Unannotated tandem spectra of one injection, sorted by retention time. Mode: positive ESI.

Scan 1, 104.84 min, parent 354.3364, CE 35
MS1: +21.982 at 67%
# INTENSE (over 25%)
337.3191, 319.3212
# MODERATE (5 to 25%)
313.1710, 266.9833, 241.1945, 225.1828, 111.1284
# FAINT (up to 5%)
335.7355, 255.0475, 253.1679, 249.2318, 239.1975, 237.2010, 227.2177, 223.1689, 221.2092, 213.0039, 211.2040, 205.2072, 197.1387, 195.1108, 193.0508, 183.0533, 165.1253, 152.9301, 151.1014, 139.0690, 125.0288

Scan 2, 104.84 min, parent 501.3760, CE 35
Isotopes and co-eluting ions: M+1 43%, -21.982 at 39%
# INTENSE (over 25%)
483.4872, 482.8136, 465.6940, 457.5138, 455.3739, 427.3059, 305.2464
# MODERATE (5 to 25%)
484.7285, 466.4322, 456.3903, 452.4537, 445.4263, 441.4467, 439.3285, 429.4603, 419.4380, 413.3031, 397.2716, 389.2278, 381.1985, 379.0996, 371.3032, 353.3467, 337.1598, 313.1577, 301.2697, 299.0300, 295.1313

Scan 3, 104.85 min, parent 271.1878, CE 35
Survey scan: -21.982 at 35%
# INTENSE (over 25%)
254.2006, 253.2343, 215.2158
# MODERATE (5 to 25%)
243.1362, 237.2847, 235.2348, 229.9631, 229.0642, 228.2469, 224.9133, 214.2453, 213.0169, 211.1189, 210.2547, 208.8687, 201.2582, 197.0218, 189.0341, 185.0904, 183.1026, 177.0034, 175.1513, 169.0873, 159.1537, 158.1622, 147.0172, 137.0537, 130.1740

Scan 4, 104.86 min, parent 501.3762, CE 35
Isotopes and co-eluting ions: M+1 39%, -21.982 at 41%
# INTENSE (over 25%)
483.4528, 469.4856, 305.3405
# MODERATE (5 to 25%)
473.4500, 465.4691, 455.5431, 452.1894, 442.7099, 439.4501, 429.3518, 427.4541, 419.4374, 397.4015, 394.9654, 382.7897, 372.8160, 369.3570, 367.1912, 353.3643, 347.3632, 319.2421, 295.0275, 277.3315, 269.2123, 255.1988, 253.1822, 248.1303, 237.0397

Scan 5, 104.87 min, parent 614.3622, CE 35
# INTENSE (over 25%)
596.4135, 595.4732, 569.5347, 568.3893, 567.4956
# MODERATE (5 to 25%)
597.4612, 581.8961, 578.4510, 577.5934, 555.4960, 554.6689, 553.4659, 549.8445, 546.7145, 539.6299, 525.4926, 513.0373, 481.4334, 441.2431, 425.2261, 423.3591, 415.3014, 409.1576, 397.3724, 383.2994, 367.4003, 351.3683, 307.2536

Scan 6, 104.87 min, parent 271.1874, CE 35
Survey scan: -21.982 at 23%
# INTENSE (over 25%)
253.1499, 243.0390, 228.9986
# MODERATE (5 to 25%)
256.0109, 235.1308, 230.2601, 228.1201, 227.1787, 226.2871, 225.1902, 215.1582, 213.0710, 212.0748, 210.9176, 209.0350, 200.2260, 195.1103, 187.0974, 179.0415, 169.1325, 165.1766, 137.1047, 131.1144, 129.9789, 122.9973, 115.0657, 102.9870, 101.8551

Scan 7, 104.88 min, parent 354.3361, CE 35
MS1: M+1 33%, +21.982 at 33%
# INTENSE (over 25%)
337.2593, 336.2973
# MODERATE (5 to 25%)
318.8313, 313.1884, 301.2852, 266.9940, 241.0549, 225.1812
# FAINT (up to 5%)
255.2152, 253.2445, 249.2780, 235.2758, 227.2023, 223.2476, 221.1764, 210.9976, 207.2626, 199.1617, 197.1433, 193.1216, 183.1074, 181.0662, 179.1574, 165.1052, 153.0522, 139.1562, 125.1063, 111.0965

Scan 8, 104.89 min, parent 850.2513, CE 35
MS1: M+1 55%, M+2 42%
# INTENSE (over 25%)
832.7188, 831.8353, 675.6672, 636.3035, 635.4171, 595.4078, 567.5356, 533.4644
# MODERATE (5 to 25%)
827.0190, 819.0501, 813.5696, 804.6559, 803.8765, 795.6899, 789.6666, 777.5245, 768.9500, 733.9716, 717.7155, 677.8592, 673.6428, 568.6891, 559.3756, 548.1155, 544.4549, 531.4406, 429.4489, 309.2822

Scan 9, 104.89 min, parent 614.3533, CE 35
# INTENSE (over 25%)
597.3332, 596.4772, 595.5654, 568.6396, 567.6257, 555.5157
# MODERATE (5 to 25%)
598.4016, 578.4315, 577.5020, 569.6097, 564.5628, 553.4003, 550.4225, 525.3924, 510.5988, 509.5472, 501.6778, 483.3942, 481.1320, 467.4783, 457.3302, 453.5190, 441.5367, 425.4593, 331.3231, 307.3456, 294.9945, 283.2393

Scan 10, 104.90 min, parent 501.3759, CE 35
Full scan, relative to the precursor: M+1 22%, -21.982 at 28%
# INTENSE (over 25%)
483.4345, 482.5681, 469.2139, 427.1687, 305.2220
# MODERATE (5 to 25%)
471.9868, 454.7591, 445.4758, 443.5174, 441.3218, 439.1900, 437.2712, 429.5175, 413.4048, 412.6720, 396.9168, 387.3552, 385.3665, 383.2681, 369.2193, 340.9351, 327.1758, 311.2935, 301.3239, 294.9906, 263.1983, 239.1008, 237.2044

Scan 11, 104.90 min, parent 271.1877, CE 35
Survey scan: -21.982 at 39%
# INTENSE (over 25%)
253.2117
# MODERATE (5 to 25%)
256.1847, 254.2320, 238.1103, 236.9793, 235.0180, 227.2654, 226.2171, 225.0485, 215.2541, 211.1859, 197.1435, 160.8546, 159.0219, 143.1052, 136.9415, 135.0409, 122.9556, 119.0822, 95.1037, 89.1177
# FAINT (up to 5%)
241.1545, 229.9728, 216.8709, 195.0672, 189.1091, 125.0299, 114.0573

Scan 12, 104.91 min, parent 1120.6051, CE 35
# INTENSE (over 25%)
1020.9421, 1019.8706, 979.7529
# MODERATE (5 to 25%)
1102.9034, 1101.6713, 1084.2861, 1076.0145, 1059.9613, 1046.2333, 1037.9512, 1031.8643, 1028.0896, 1021.7811, 1017.9520, 990.5693, 981.0698, 979.1052, 971.8649, 945.8721, 921.9591, 842.1134, 775.6487, 759.7258, 704.6895, 685.1787, 665.6435, 601.1588, 390.0833

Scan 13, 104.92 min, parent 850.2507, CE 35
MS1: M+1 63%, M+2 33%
# INTENSE (over 25%)
831.8182, 803.8259, 791.9218, 567.6180
# MODERATE (5 to 25%)
832.7402, 813.6814, 805.6398, 800.7781, 789.7645, 768.7917, 761.7299, 749.4666, 742.6490, 735.7153, 717.7251, 704.7855, 677.3145, 636.2835, 635.3419, 595.6237, 587.5936, 568.6074, 553.8996, 509.5246, 479.7806, 463.4382, 459.1099, 415.4833

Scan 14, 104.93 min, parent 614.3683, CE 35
# INTENSE (over 25%)
596.5660, 595.4608, 568.6119, 567.6112, 553.3980
# MODERATE (5 to 25%)
597.5174, 577.5871, 569.4218, 564.3325, 557.5765, 555.7434, 554.5035, 550.2766, 546.4558, 539.4948, 536.8145, 524.1810, 511.1167, 509.5808, 482.2358, 479.1534, 381.3793, 367.3066, 345.3887, 337.3836, 311.3201, 298.7817, 263.3155

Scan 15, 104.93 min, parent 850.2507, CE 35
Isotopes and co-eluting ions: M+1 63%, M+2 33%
# INTENSE (over 25%)
833.4487, 832.5388, 595.4404, 569.7313
# MODERATE (5 to 25%)
816.9586, 814.6014, 805.7541, 804.9999, 801.9238, 793.7271, 792.4179, 787.6806, 773.6094, 769.7006, 763.7272, 737.6598, 718.4995, 704.5505, 683.2913, 674.9207, 633.5861, 620.1894, 596.3674, 568.6718, 519.6147, 507.6083, 417.9709, 371.3443

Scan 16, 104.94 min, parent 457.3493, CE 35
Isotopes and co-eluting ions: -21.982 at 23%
# INTENSE (over 25%)
439.4406, 438.6649, 401.3299, 397.2193, 383.3101, 369.4346, 315.2681, 311.2515, 309.2980, 261.1660, 251.1141, 207.0658
# MODERATE (5 to 25%)
429.3105, 425.1216, 421.3746, 413.1615, 411.2910, 410.4245, 398.4181, 389.3369, 379.2053, 357.2053, 345.3134, 341.2819, 325.3422, 316.3860, 283.1730, 237.1933

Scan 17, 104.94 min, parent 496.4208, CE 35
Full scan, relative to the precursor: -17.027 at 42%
# INTENSE (over 25%)
479.4900, 478.2085, 465.2031, 439.8734
# MODERATE (5 to 25%)
478.8547, 460.3311, 455.2899, 454.2983, 451.4323, 450.3216, 423.4433, 416.3329, 408.4157, 394.3795, 367.1376, 365.6950, 356.2292, 350.2773, 338.1772, 332.7753, 311.0863, 296.3035, 287.1599, 283.1754, 258.3247, 243.0894, 242.2446, 169.0974

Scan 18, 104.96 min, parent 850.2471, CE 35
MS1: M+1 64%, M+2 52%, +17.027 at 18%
# INTENSE (over 25%)
832.5804, 831.6938, 804.8575, 803.8987, 691.5249, 636.3196, 635.4457, 595.5712, 567.6413
# MODERATE (5 to 25%)
813.7416, 789.6373, 761.8245, 747.8126, 729.7399, 719.8484, 717.4247, 677.5261, 611.6392, 594.9599, 591.5002, 589.4863, 543.3849, 537.5095, 510.5726, 509.7042, 505.4833, 416.9822, 403.2932

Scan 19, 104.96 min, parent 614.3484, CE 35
# INTENSE (over 25%)
596.4478, 595.5196, 582.2037, 569.5200, 568.5361, 567.5373, 553.2719
# MODERATE (5 to 25%)
597.1591, 577.6736, 555.3893, 554.4036, 550.4527, 526.4858, 525.6320, 524.9937, 514.2687, 511.5856, 510.9424, 509.6102, 467.4341, 465.3214, 441.4321, 425.3576, 415.3906, 383.2217, 331.3076, 287.1212, 256.2534

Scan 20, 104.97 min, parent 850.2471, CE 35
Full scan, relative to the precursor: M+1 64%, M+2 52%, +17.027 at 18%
# INTENSE (over 25%)
833.8057, 832.6742, 791.0303, 787.7726, 763.5489, 717.5372, 692.7241, 679.6177, 595.5021
# MODERATE (5 to 25%)
819.0859, 812.1248, 804.3380, 793.8403, 788.9483, 783.6548, 776.6930, 751.5961, 701.8799, 699.9394, 697.6954, 674.0029, 666.7361, 596.4985, 568.6287, 563.8281, 551.4590, 447.4540, 355.1249

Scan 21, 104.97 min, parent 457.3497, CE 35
# INTENSE (over 25%)
439.3719, 438.4802, 425.2851, 407.3232, 401.3827, 399.1946, 397.2245, 383.3289, 369.2258, 325.2493, 261.0825, 207.0154
# MODERATE (5 to 25%)
426.2143, 421.2596, 398.4189, 353.3256, 351.3090, 345.2241, 341.0626, 331.1805, 327.2531, 315.2717, 297.1936, 295.1096, 258.2207, 253.1313, 195.0863, 193.1582

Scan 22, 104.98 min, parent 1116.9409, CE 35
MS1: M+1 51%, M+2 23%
# INTENSE (over 25%)
1016.8555, 976.9955
# MODERATE (5 to 25%)
718.5959, 599.6234
# FAINT (up to 5%)
1098.9514, 1098.1036, 1070.9388, 1055.9999, 1017.5161, 1013.9956, 1010.5137, 998.9468, 976.2483, 969.7250, 959.1902, 958.4240, 946.6384, 941.8838, 879.7550, 857.3635, 834.8879, 833.7539, 818.8848, 769.3164, 746.0572, 683.6168, 678.5963, 617.8214

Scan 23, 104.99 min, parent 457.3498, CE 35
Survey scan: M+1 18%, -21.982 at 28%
# INTENSE (over 25%)
439.3993, 407.1580, 325.1950
# MODERATE (5 to 25%)
438.3254, 425.3246, 421.4317, 412.2646, 411.2497, 408.2640, 399.3130, 397.2639, 396.4290, 393.2156, 383.3256, 375.1132, 369.3233, 353.2171, 351.3680, 345.2803, 331.1341, 315.2577, 269.1852, 261.1161, 237.1019, 211.0934, 209.1399, 207.1749, 196.9276

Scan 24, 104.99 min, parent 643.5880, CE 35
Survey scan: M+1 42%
# INTENSE (over 25%)
626.5210, 625.5313, 597.5751
# MODERATE (5 to 25%)
624.6221, 611.1918, 607.5704, 596.5523, 593.3603, 585.6205, 583.4964, 575.6450, 557.7729, 555.4913, 545.4633, 527.4725, 508.6826, 453.4938, 448.7518, 443.3183, 415.3060, 391.2531, 389.2698, 379.3414, 351.0385, 322.8248, 310.7340, 273.2321, 265.2713

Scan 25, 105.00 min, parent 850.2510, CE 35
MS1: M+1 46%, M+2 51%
# INTENSE (over 25%)
833.7842, 832.7143, 779.6655, 679.4548, 637.4528, 595.4094, 568.7531
# MODERATE (5 to 25%)
842.4432, 834.5908, 827.6628, 815.7136, 804.3950, 793.5249, 791.2574, 790.4951, 783.4460, 780.7202, 769.5906, 762.7041, 717.6317, 677.6242, 655.8995, 647.5162, 636.3879, 544.7169, 536.4635, 519.5222, 341.2128

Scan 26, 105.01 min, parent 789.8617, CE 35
# INTENSE (over 25%)
772.5446, 771.5908, 753.6917, 733.7103, 731.6163, 722.5279, 651.2704, 605.6920, 535.3928, 533.6434, 505.4178, 480.5549
# MODERATE (5 to 25%)
703.5096, 647.7598, 631.7515, 601.8278, 587.8268, 583.3705, 573.6053, 547.4774, 537.4095, 521.0593, 507.5771, 487.3799, 441.0960, 419.7238, 321.2508, 301.1772

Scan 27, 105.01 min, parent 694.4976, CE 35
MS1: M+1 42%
# INTENSE (over 25%)
676.7277, 675.7108, 648.7741, 608.4612, 595.4097, 593.9754, 575.7514, 548.9493, 516.3220, 338.3911
# MODERATE (5 to 25%)
677.7727, 663.0068, 650.4743, 649.7040, 636.8306, 606.6111, 596.6048, 580.5601, 579.5782, 578.6848, 577.7780, 547.9225, 476.6541, 423.2222, 345.2737, 339.0023, 337.3611, 259.3108

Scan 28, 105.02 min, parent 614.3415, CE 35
# INTENSE (over 25%)
600.0483, 597.1103, 570.6273, 537.7551, 486.5095, 441.2554, 259.1315
# MODERATE (5 to 25%)
554.3034, 430.3644, 418.3420

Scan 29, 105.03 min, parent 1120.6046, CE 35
# INTENSE (over 25%)
1063.2068, 898.3192, 827.7092
# MODERATE (5 to 25%)
721.6110

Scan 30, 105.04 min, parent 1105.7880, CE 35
# INTENSE (over 25%)
1087.2810, 974.8105, 914.1174
# MODERATE (5 to 25%)
835.5675

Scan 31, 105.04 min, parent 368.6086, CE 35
# INTENSE (over 25%)
351.2502, 350.1889, 327.0520, 221.0687
# MODERATE (5 to 25%)
339.9752, 327.9835, 323.2547, 281.1494, 279.7686, 263.3221, 241.1847, 185.1686, 118.1208
# FAINT (up to 5%)
341.2302, 300.0710, 291.0875, 283.2080, 270.9017, 255.2264, 251.1275, 242.8568, 215.2639, 149.1436, 146.8673

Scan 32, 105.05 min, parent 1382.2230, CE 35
# INTENSE (over 25%)
1364.0725, 970.4790

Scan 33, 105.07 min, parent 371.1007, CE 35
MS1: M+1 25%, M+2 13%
# INTENSE (over 25%)
355.0606

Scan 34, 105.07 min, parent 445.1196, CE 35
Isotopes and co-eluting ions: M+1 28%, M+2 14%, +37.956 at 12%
# INTENSE (over 25%)
429.0474
# MODERATE (5 to 25%)
341.1177
# FAINT (up to 5%)
427.3878, 421.4749, 404.3899, 403.3474, 358.8876

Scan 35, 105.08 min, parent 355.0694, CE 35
# INTENSE (over 25%)
331.0684, 313.2294, 267.0209
# MODERATE (5 to 25%)
332.1742, 314.2996, 284.9899
# FAINT (up to 5%)
339.1168, 337.4178, 296.2308, 295.2143, 269.0578, 129.0017

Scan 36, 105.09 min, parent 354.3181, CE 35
# INTENSE (over 25%)
331.0423, 313.1781, 267.0065
# MODERATE (5 to 25%)
295.1778, 285.0188
# FAINT (up to 5%)
339.1541, 336.1118, 326.2328, 129.0648

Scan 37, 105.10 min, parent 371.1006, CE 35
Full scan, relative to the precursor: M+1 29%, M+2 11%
# INTENSE (over 25%)
355.1061
# FAINT (up to 5%)
329.8085

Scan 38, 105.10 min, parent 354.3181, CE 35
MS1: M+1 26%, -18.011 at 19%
# INTENSE (over 25%)
331.0396, 313.1741, 267.0725
# MODERATE (5 to 25%)
295.1989
# FAINT (up to 5%)
339.1152, 326.2838, 314.0408, 284.8918, 129.0872

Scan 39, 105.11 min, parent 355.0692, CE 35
# INTENSE (over 25%)
331.1954, 313.2292, 267.0410
# MODERATE (5 to 25%)
332.3226, 314.2286, 284.9271
# FAINT (up to 5%)
339.0870, 326.2999, 296.3435, 295.1847, 269.0359, 129.0152

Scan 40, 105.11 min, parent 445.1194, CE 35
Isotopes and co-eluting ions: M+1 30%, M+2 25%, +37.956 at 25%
# INTENSE (over 25%)
429.0564
# MODERATE (5 to 25%)
427.3545, 404.0209, 403.2757, 341.0613
# FAINT (up to 5%)
436.9780, 436.1373, 431.3489, 430.2102, 426.3993, 424.2935, 421.1957, 401.3150

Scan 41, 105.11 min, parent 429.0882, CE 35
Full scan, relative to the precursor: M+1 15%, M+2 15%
# INTENSE (over 25%)
341.0390
# MODERATE (5 to 25%)
411.2735, 387.8978, 358.8779
# FAINT (up to 5%)
421.0215, 419.6881, 415.2360, 413.0466, 412.2177, 410.3245, 409.0568, 407.9227, 406.8396, 405.7149, 405.0770, 404.4164, 401.1457, 393.2493, 388.8949, 387.2344, 386.0079, 385.1066, 383.2282, 358.2634, 344.9643, 146.9938

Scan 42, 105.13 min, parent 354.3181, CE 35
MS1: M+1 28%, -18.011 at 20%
# INTENSE (over 25%)
331.0367, 313.1214
# MODERATE (5 to 25%)
295.1576
# FAINT (up to 5%)
335.7924, 333.3723, 331.9030, 326.3850, 313.9755, 267.0276, 128.9825, 110.9847

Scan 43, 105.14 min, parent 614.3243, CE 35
# INTENSE (over 25%)
590.5991, 573.7144, 572.6507
# MODERATE (5 to 25%)
611.0093, 607.0823, 606.0163, 605.3898, 603.6938, 602.0927, 600.8892, 599.7764, 598.9138, 596.9932, 595.6623, 593.5784, 592.7886, 591.5433, 585.0643, 580.9859, 576.3159, 571.3439, 570.2992, 569.0339, 556.4075, 538.6138, 525.9294, 524.9001, 524.0792

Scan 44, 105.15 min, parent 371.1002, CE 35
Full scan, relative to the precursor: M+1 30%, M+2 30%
# INTENSE (over 25%)
347.7453, 329.7856
# MODERATE (5 to 25%)
359.1032, 355.1016, 353.0361, 350.0904, 348.7969, 330.8965
# FAINT (up to 5%)
361.6932, 356.8335, 352.2566, 351.0780, 342.1389, 327.0716

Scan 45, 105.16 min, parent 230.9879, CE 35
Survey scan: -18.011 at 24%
# INTENSE (over 25%)
189.8973
# MODERATE (5 to 25%)
212.9203
# FAINT (up to 5%)
200.8376

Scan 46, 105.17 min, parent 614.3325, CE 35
# INTENSE (over 25%)
595.7686, 590.4284, 573.6389, 572.7184
# MODERATE (5 to 25%)
608.8830, 607.3484, 605.3901, 604.7546, 602.6208, 601.1148, 599.8467, 598.7056, 596.8769, 593.5704, 592.5101, 591.4045, 586.3134, 578.2906, 577.6137, 572.0137, 570.6786, 569.4120, 567.6750, 541.5265, 539.8233, 523.6605, 413.4280
# FAINT (up to 5%)
555.9354

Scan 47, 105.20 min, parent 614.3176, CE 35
# INTENSE (over 25%)
599.9670, 596.9274, 595.7049, 593.3492, 573.7623, 572.7384
# MODERATE (5 to 25%)
611.6776, 609.3062, 603.5483, 602.7260, 601.8630, 598.8872, 597.6854, 591.3034, 590.2818, 582.7575, 579.5500, 577.7625, 576.7174, 575.0308, 570.7250, 567.8553, 562.3574, 541.6754, 540.0632, 524.7557, 523.8075, 500.3831

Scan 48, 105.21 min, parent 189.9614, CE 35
# INTENSE (over 25%)
171.8774
# FAINT (up to 5%)
148.9590

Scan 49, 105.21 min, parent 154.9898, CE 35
# INTENSE (over 25%)
136.8903, 131.8971
# MODERATE (5 to 25%)
139.0864, 137.9073, 126.9632, 124.9893, 110.8569, 109.0905, 85.0909, 75.0424
# FAINT (up to 5%)
139.9470, 125.9104, 110.0146, 104.1387, 101.0303, 99.0533, 96.9373, 95.0153, 83.9481, 80.9270

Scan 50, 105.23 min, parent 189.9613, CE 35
# INTENSE (over 25%)
171.8932
# FAINT (up to 5%)
148.8220

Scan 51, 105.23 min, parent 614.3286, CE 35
# INTENSE (over 25%)
605.0387, 602.0462, 600.0024, 598.8017, 596.6759, 595.7299, 593.2465, 586.5814, 583.9511, 573.8161, 572.6608, 566.0682, 540.8353, 539.8691, 523.9497
# MODERATE (5 to 25%)
606.4572, 602.9344, 600.9030, 594.0325, 590.5425, 587.2519, 585.5201, 577.6452, 570.8907, 567.6019, 555.4446, 554.8206, 552.3167

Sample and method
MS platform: LTQ-FT (Thermo Fisher Scientific)
This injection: blank injection
Dataset: LC-MS analysis of parsley
